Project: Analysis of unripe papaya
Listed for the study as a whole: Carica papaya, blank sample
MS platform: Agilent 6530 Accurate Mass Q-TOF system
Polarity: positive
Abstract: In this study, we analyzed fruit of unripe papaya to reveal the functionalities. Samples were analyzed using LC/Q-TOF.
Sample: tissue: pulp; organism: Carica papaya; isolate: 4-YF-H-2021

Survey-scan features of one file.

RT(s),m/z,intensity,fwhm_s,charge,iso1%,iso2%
1666,453.164,2.1e3,4,-,-,-
1666,119.084,1.3e3,5,-,-,-
1667,223.987,1.6e3,45,-,-,-
1669,113.059,1.4e3,7,-,-,-
1669,152.036,1.2e3,9,-,-,-
1669,172.095,1.2e3,17,-,-,-
1671,318.189,3.3e3,7,-,-,-
1671,228.194,1.6e3,10,-,-,-
1672,59.052,1.3e3,6,-,-,-
1672,616.340,2.5e3,7,1,36,-
1673,228.196,1.3e3,3,-,-,-
1675,237.183,1.5e3,7,-,-,-
1677,616.339,1.8e3,9,-,-,-
1678,168.048,2.3e3,15,-,-,-
1679,199.167,3.9e3,6,-,-,-
1679,285.153,2.9e3,7,-,-,-
1679,69.070,2.0e3,5,-,-,-
1679,478.288,2.3e3,5,1,25,-
1679,59.050,1.3e3,6,-,-,-
1681,387.176,3.0e3,4,-,-,-
1683,194.116,1.7e3,9,-,-,-
1683,172.095,1.2e3,5,-,-,-
1684,118.085,1.2e3,4,-,-,-
1685,240.131,1.2e3,13,-,-,-
1686,107.070,1.4e3,38,-,-,-
1686,271.657,1.3e3,5,2,50,-
1687,228.194,1.8e3,26,-,-,-
1687,588.310,2.3e3,5,-,-,-
1688,230.245,1.3e3,8,-,-,-
1689,59.053,1.3e3,10,-,-,-
1692,168.049,2.5e3,78,-,-,-
1696,240.129,1.2e3,5,-,-,-
1699,185.114,1.3e3,5,-,-,-
1700,143.000,1.5e3,45,-,-,-
1702,228.192,1.2e3,3,-,-,-
1703,112.006,1.9e3,7,-,-,-
1703,343.327,1.2e3,4,-,-,-
1703,228.196,1.3e3,1,-,-,-
1705,228.193,1.4e3,1,-,-,-
1706,182.967,1.2e3,6,-,-,-
1708,228.191,1.4e3,2,-,-,-
1709,171.147,1.7e3,48,-,-,-
1713,168.051,2.0e3,2,-,-,-
1713,258.275,2.4e3,4,-,-,-
1713,258.277,2.6e3,6,-,-,-
1713,419.315,1.3e3,5,-,-,-
1714,111.009,1.4e3,43,-,-,-
1716,171.148,1.4e3,5,-,-,-
1716,217.178,3.7e3,6,-,-,-
1716,301.131,1.4e3,6,-,-,-
1716,59.052,1.4e3,16,-,-,-
1717,129.126,1.8e3,6,-,-,-
1717,69.070,3.3e3,7,-,-,-
1717,286.155,1.6e3,5,-,-,-
1717,419.311,1.4e3,10,1,33,-
1718,228.194,1.7e3,8,-,-,-
1718,112.119,2.2e3,7,-,-,-
1722,117.090,1.3e3,15,-,-,-
1724,223.987,1.3e3,26,-,-,-
1725,237.110,1.4e3,8,-,-,-
1726,163.037,1.8e3,4,-,-,-
1728,454.289,2.1e3,5,-,-,-
1729,223.986,1.4e3,44,-,-,-
1729,59.053,1.3e3,11,-,-,-
1732,532.343,2.8e3,6,-,-,-
1732,353.265,2.1e3,6,-,-,-
1733,537.300,2.2e3,6,-,-,-
1733,228.193,1.7e3,25,-,-,-
1733,533.343,1.2e3,6,-,-,-
1734,553.273,1.5e3,4,1,29,-
1734,399.355,2.4e3,6,-,-,-
1734,498.342,2.2e3,5,1,22,-
1734,189.111,1.3e3,6,-,-,-
1735,564.312,1.5e3,6,-,-,-
1736,172.100,1.4e3,5,-,-,-
1736,195.102,1.6e3,4,-,-,-
1736,111.042,1.5e3,7,-,-,-
1737,171.099,3.3e3,6,-,-,-
1737,225.092,1.7e3,3,-,-,-
1737,129.053,2.6e3,6,-,-,-
1739,221.122,1.2e3,2,-,-,-
1740,215.162,1.5e3,5,-,-,-
1740,419.310,1.4e3,27,-,-,-
1740,240.130,1.2e3,5,-,-,-
1741,117.090,1.2e3,15,-,-,-
1741,302.229,1.4e3,10,-,-,-
1743,237.111,1.2e3,5,-,-,-
1748,302.231,1.5e3,16,-,-,-
1749,172.096,1.2e3,10,-,-,-
1749,228.195,1.3e3,3,-,-,-
1752,59.053,1.2e3,11,-,-,-
1752,224.061,1.4e3,6,-,-,-
1752,237.182,1.8e3,8,-,-,-
1752,231.157,1.2e3,7,-,-,-
1753,332.117,2.9e3,6,-,-,-
1753,315.091,2.1e3,6,-,-,-
1753,281.050,1.7e3,5,-,-,-
1753,298.080,1.7e3,6,-,-,-
1755,522.353,3.3e3,5,1,32,-
1755,353.208,1.2e3,4,-,-,-
1755,559.389,1.6e3,6,2,59,-
1756,305.299,1.4e3,6,-,-,-
1757,414.224,1.4e3,7,-,-,-
1760,537.877,1.9e3,6,-,-,-
1760,112.005,1.4e3,12,-,-,-
1761,172.094,1.3e3,5,-,-,-
1761,537.375,3.3e3,7,-,-,-
1763,270.169,1.3e3,3,-,-,-
1763,228.194,1.7e3,15,-,-,-
1765,271.315,1.4e3,5,-,-,-
1765,172.096,1.9e3,3,-,-,-
1766,200.199,3.6e3,6,-,-,-
1768,270.168,1.3e3,9,-,-,-
1768,228.196,1.4e3,3,-,-,-
1770,280.260,1.8e3,7,-,-,-
1771,240.129,1.3e3,3,-,-,-
1772,253.179,2.5e3,3,-,-,-
1772,435.247,3.2e3,9,-,-,-
1772,417.237,2.6e3,12,1,29,-
1773,240.130,1.2e3,2,-,-,-
1778,240.131,1.2e3,9,-,-,-
1778,228.194,2.0e3,20,-,-,-
1779,111.010,1.3e3,2,-,-,-
1779,524.358,1.3e3,5,-,-,-
1779,320.240,1.5e3,5,-,-,-
1779,59.052,1.3e3,26,-,-,-
1780,107.070,1.2e3,29,-,-,-
1781,172.096,1.3e3,14,-,-,-
1782,304.295,1.8e3,1,-,-,-
1783,440.810,1.5e3,6,-,-,-
1784,236.220,2.1e3,7,-,-,-
1784,304.297,1.7e3,8,-,-,-
1787,836.588,1.8e3,6,-,-,-
1787,435.248,1.4e3,6,-,-,-
1787,149.058,3.6e3,6,-,-,-
1787,268.161,1.8e3,6,-,-,-
1787,59.051,1.3e3,3,-,-,-
1787,284.184,2.7e3,6,-,-,-
1788,418.797,1.9e3,5,-,-,-
1788,471.840,1.2e3,13,-,-,-
1788,197.094,1.5e3,6,-,-,-
1791,320.240,1.2e3,5,-,-,-
1792,112.006,1.3e3,19,-,-,-
1792,219.187,1.3e3,6,-,-,-
1792,793.565,1.6e3,7,1,35,-
1792,59.053,1.4e3,11,-,-,-
1793,228.193,1.7e3,6,-,-,-
1793,792.562,3.8e3,7,-,-,-
1793,171.146,1.9e3,80,-,-,-
1794,396.783,2.1e3,6,-,-,-
1795,267.163,1.4e3,4,-,-,-
1795,172.096,1.3e3,18,-,-,-
1798,168.049,2.1e3,45,-,-,-
1798,149.022,1.5e3,6,-,-,-
1798,383.785,1.3e3,7,-,-,-
1800,383.285,3.4e3,6,1,20,-
1800,279.158,1.6e3,5,-,-,-
1801,437.368,1.4e3,7,-,-,-
1801,230.245,1.2e3,12,-,-,-
1801,117.092,1.2e3,5,-,-,-
1802,228.193,1.8e3,13,-,-,-
1802,405.801,1.5e3,4,-,-,-
1803,240.129,1.2e3,11,-,-,-
1803,107.070,1.3e3,23,-,-,-
1803,293.205,1.2e3,3,-,-,-
1804,286.235,1.5e3,9,-,-,-
1804,471.336,1.2e3,11,-,-,-
1805,130.049,1.4e3,5,-,-,-
1805,425.204,1.3e3,3,-,-,-
1806,168.049,1.7e3,11,-,-,-
1806,355.222,1.3e3,6,-,-,-
1806,325.201,1.3e3,3,-,-,-
1806,171.147,1.8e3,13,-,-,-
1807,229.141,2.8e3,6,-,-,-
1810,111.009,1.4e3,4,-,-,-
1811,304.296,1.3e3,7,-,-,-
1812,386.193,1.2e3,6,-,-,-
1815,172.095,1.2e3,13,-,-,-
1816,168.049,1.6e3,28,-,-,-
1817,356.349,1.7e3,10,1,33,-
1819,534.359,1.4e3,5,-,-,-
1819,403.357,2.8e3,5,-,-,-
1819,228.194,1.7e3,16,-,-,-
1820,270.171,1.3e3,5,-,-,-
1820,267.170,3.4e3,7,-,-,-
1821,59.053,1.3e3,19,-,-,-
1822,458.307,1.2e3,5,-,-,-
1823,199.166,1.3e3,10,-,-,-
1827,227.216,2.1e3,6,-,-,-
1828,405.300,1.7e3,9,-,-,-
1828,240.130,1.3e3,12,-,-,-
1828,172.095,1.2e3,2,-,-,-
1829,228.195,1.9e3,15,-,-,-
1829,59.053,1.3e3,18,-,-,-
1832,270.168,1.3e3,13,-,-,-
1832,304.297,1.2e3,11,-,-,-
1833,172.096,1.2e3,8,-,-,-
1833,130.051,1.2e3,3,-,-,-
1834,405.298,1.3e3,11,-,-,-
1835,316.280,1.8e3,6,-,-,-
1836,463.338,1.4e3,17,-,-,-
1837,427.311,1.6e3,13,-,-,-
1837,485.382,3.5e3,7,1,25,-
1837,130.049,1.3e3,3,-,-,-
1839,441.343,2.1e3,2,-,-,-
1840,304.295,1.4e3,6,-,-,-
1842,270.171,1.4e3,8,-,-,-
1843,228.194,2.1e3,43,-,-,-
1844,207.170,1.7e3,13,-,-,-
1844,219.175,1.6e3,4,-,-,-
1845,337.214,2.0e3,5,1,30,-
1846,441.349,3.0e3,3,-,-,-
1846,405.296,1.7e3,13,-,-,-
1847,59.054,1.2e3,3,-,-,-
1847,127.023,1.7e3,20,-,-,-
1848,226.213,2.4e3,7,-,-,-
1849,441.337,1.7e3,5,-,-,-
1849,328.079,2.3e3,5,-,-,-
1849,379.302,1.4e3,6,-,-,-
1850,358.118,1.6e3,7,1,30,-
1850,427.311,1.4e3,6,2,38,-
1853,428.370,2.3e3,5,-,-,-
1854,440.354,2.1e3,16,-,-,-
1854,270.168,1.4e3,16,-,-,-
1854,499.312,1.2e3,8,-,-,-
1855,258.241,1.3e3,13,-,-,-
1855,335.275,3.7e3,3,1,21,-
1855,372.344,3.1e3,5,-,-,-
1856,172.097,1.4e3,19,-,-,-
1856,335.277,3.3e3,7,-,-,-
1856,420.315,1.7e3,35,-,-,-
1857,117.091,1.3e3,13,-,-,-
1859,261.202,1.4e3,6,-,-,-
1860,107.070,1.6e3,15,-,-,-
1860,427.310,1.4e3,12,-,-,-
1860,264.251,2.9e3,5,-,-,-
1861,171.147,2.2e3,66,-,-,-
1861,405.298,1.4e3,23,-,-,-
1861,454.364,1.2e3,5,-,-,-
1861,59.053,1.3e3,24,-,-,-
1862,465.279,2.8e3,6,1,46,-
1863,481.253,1.9e3,5,-,-,-
1864,441.326,1.3e3,2,-,-,-
1865,240.130,1.2e3,9,-,-,-
1865,172.096,1.6e3,12,-,-,-
1865,193.151,1.3e3,7,-,-,-
1866,291.247,1.3e3,7,-,-,-
1867,257.187,1.2e3,6,-,-,-
1867,130.157,1.4e3,5,-,-,-
1868,457.273,3.3e3,6,1,27,-
1868,493.345,3.1e3,6,1,40,-
1868,317.195,2.5e3,7,-,-,-
1868,466.334,3.5e3,5,-,-,-
1869,455.324,1.4e3,5,-,-,-
1869,473.248,1.8e3,5,1,23,-
1869,155.069,1.5e3,4,-,-,-
1870,279.157,1.3e3,8,-,-,-
1870,410.344,1.2e3,21,-,-,-
1872,168.048,1.3e3,18,-,-,-
1872,235.167,2.5e3,6,-,-,-
1874,277.215,1.9e3,6,-,-,-
1874,240.132,1.3e3,6,-,-,-
1874,249.185,1.6e3,7,-,-,-
1874,396.328,1.5e3,9,-,-,-
1874,117.091,1.3e3,4,-,-,-
1875,450.353,1.2e3,19,-,-,-
1876,311.162,3.8e3,6,1,26,-
1876,127.023,1.4e3,29,-,-,-
1877,205.143,1.2e3,12,-,-,-
1878,130.157,1.4e3,10,-,-,-
1879,117.090,1.5e3,9,-,-,-
1879,405.296,1.2e3,32,-,-,-
1882,172.096,1.8e3,24,-,-,-
1883,279.157,1.2e3,6,-,-,-
1883,270.172,1.2e3,3,-,-,-
1885,171.147,1.9e3,12,-,-,-
1886,261.236,1.5e3,3,-,-,-
1887,391.281,1.2e3,28,-,-,-
1888,158.150,1.2e3,3,-,-,-
1889,296.228,1.6e3,6,-,-,-
1889,277.213,2.0e3,5,1,28,-
1889,460.323,3.8e3,14,-,-,-
1890,425.287,1.7e3,4,-,-,-
1890,465.276,1.4e3,5,-,-,-
1890,396.328,1.3e3,18,-,-,-
1891,461.328,1.2e3,14,-,-,-
1891,359.367,2.1e3,5,-,-,-
1892,399.247,2.5e3,6,-,-,-
1892,427.308,1.2e3,6,2,52,-
1895,524.365,1.2e3,4,-,-,-
1895,441.307,1.3e3,1,-,-,-
1896,261.239,2.4e3,18,-,-,-
1896,230.245,1.3e3,32,-,-,-
1897,270.169,1.4e3,15,-,-,-
1897,450.354,1.5e3,9,-,-,-
1898,440.398,1.9e3,2,-,-,-
1898,441.307,1.3e3,1,-,-,-
1899,298.265,1.6e3,4,-,-,-
1899,59.055,1.6e3,11,-,-,-
1899,344.278,1.2e3,7,-,-,-
1900,298.270,1.6e3,4,-,-,-
1900,205.140,1.3e3,12,-,-,-
1900,420.315,2.7e3,27,1,20,-
1900,270.167,1.3e3,2,-,-,-
1901,295.223,2.7e3,6,-,-,-
1901,313.235,1.3e3,13,-,-,-
1903,344.274,1.4e3,2,-,-,-
1903,193.143,1.2e3,12,-,-,-
1904,293.173,1.9e3,5,-,-,-
1904,240.130,1.3e3,12,-,-,-
1905,427.312,1.3e3,4,-,-,-
1905,172.096,2.0e3,8,-,-,-
1906,130.049,1.5e3,28,-,-,-
1906,344.280,1.5e3,1,-,-,-
1907,440.355,1.3e3,7,-,-,-
1909,199.166,1.2e3,15,-,-,-
1909,228.194,2.4e3,42,-,-,-
1909,313.237,1.3e3,7,-,-,-
1910,425.288,2.5e3,6,-,-,-
1911,279.157,1.7e3,26,-,-,-
1912,450.352,1.5e3,12,-,-,-
1912,481.252,2.5e3,7,1,33,-
1914,149.023,1.5e3,23,-,-,-
1914,172.097,1.5e3,3,-,-,-
1914,107.069,1.5e3,12,-,-,-
1915,130.052,1.3e3,3,-,-,-
1915,207.170,1.9e3,4,-,-,-
1916,185.116,2.4e3,6,-,-,-
1917,290.231,2.0e3,6,-,-,-
1917,129.053,1.6e3,3,-,-,-
1917,281.170,1.2e3,5,-,-,-
1918,172.096,1.7e3,1,-,-,-
1918,416.277,1.6e3,4,1,31,-
1919,405.299,1.3e3,5,-,-,-
1919,353.210,2.5e3,5,-,-,-
1919,512.411,1.2e3,27,-,-,-
1920,207.163,1.2e3,2,-,-,-
1921,270.169,1.5e3,29,-,-,-
1921,460.320,1.3e3,2,-,-,-
1922,355.072,1.5e3,3,-,-,-
1922,59.056,1.6e3,17,-,-,-
1923,167.054,2.4e3,5,-,-,-
1923,355.069,2.0e3,7,-,-,-
1923,281.049,2.0e3,5,-,-,-
1923,411.091,1.8e3,6,-,-,-
1923,427.065,1.6e3,5,1,46,-
1923,420.151,3.6e3,6,1,45,34
1923,149.039,2.5e3,2,-,-,-
1923,299.079,2.3e3,5,-,-,-
1924,298.081,3.3e3,5,-,-,-
1924,401.205,1.5e3,6,-,-,-
1924,441.301,1.4e3,3,-,-,-
1924,240.129,1.2e3,14,-,-,-
1924,207.030,1.4e3,3,-,-,-
1925,375.196,1.5e3,4,-,-,-
1925,427.313,1.2e3,6,-,-,-
1925,381.105,1.4e3,8,1,39,-
1925,164.077,2.8e3,8,-,-,-
1925,149.036,1.8e3,1,-,-,-
1925,228.200,1.7e3,2,-,-,-
1926,273.183,1.4e3,6,-,-,-
1926,441.296,1.8e3,6,-,-,-
1926,551.391,1.2e3,7,-,-,-
1927,405.297,1.5e3,16,-,-,-
1929,59.053,1.4e3,2,-,-,-
1929,149.027,1.6e3,1,-,-,-
1930,304.295,1.3e3,10,-,-,-
1931,172.098,1.7e3,13,-,-,-
1932,441.301,1.6e3,7,-,-,-
1932,270.170,1.4e3,3,-,-,-
1934,228.193,2.0e3,2,-,-,-
1934,270.167,1.4e3,3,-,-,-
1935,228.196,2.3e3,7,-,-,-
1935,392.267,1.9e3,5,1,31,-
1935,383.202,1.6e3,5,-,-,-
1935,130.050,1.5e3,20,-,-,-
1935,360.176,1.2e3,4,-,-,-
1936,391.281,1.8e3,33,-,-,-
1936,361.219,3.6e3,5,-,-,-
1936,378.247,1.8e3,5,-,-,-
1936,59.056,1.5e3,12,-,-,-
1936,449.326,1.2e3,21,-,-,-
1936,270.170,1.2e3,3,-,-,-
1936,420.315,3.5e3,27,-,-,-
1936,172.096,2.0e3,22,-,-,-
1938,117.091,1.3e3,38,-,-,-
1938,507.361,1.3e3,3,-,-,-
1939,507.367,1.4e3,2,-,-,-
1940,270.165,1.3e3,2,-,-,-
1940,193.142,1.3e3,8,-,-,-
1940,427.314,1.2e3,3,-,-,-
1940,261.108,3.8e3,171,-,-,-
1942,270.168,1.4e3,3,-,-,-
1942,424.359,1.3e3,6,-,-,-
1943,468.384,1.5e3,22,-,-,-
1943,110.008,1.5e3,7,-,-,-
1943,450.353,2.0e3,22,-,-,-
1944,304.296,1.2e3,13,-,-,-
1944,240.130,1.2e3,12,-,-,-
1945,441.302,1.6e3,7,-,-,-
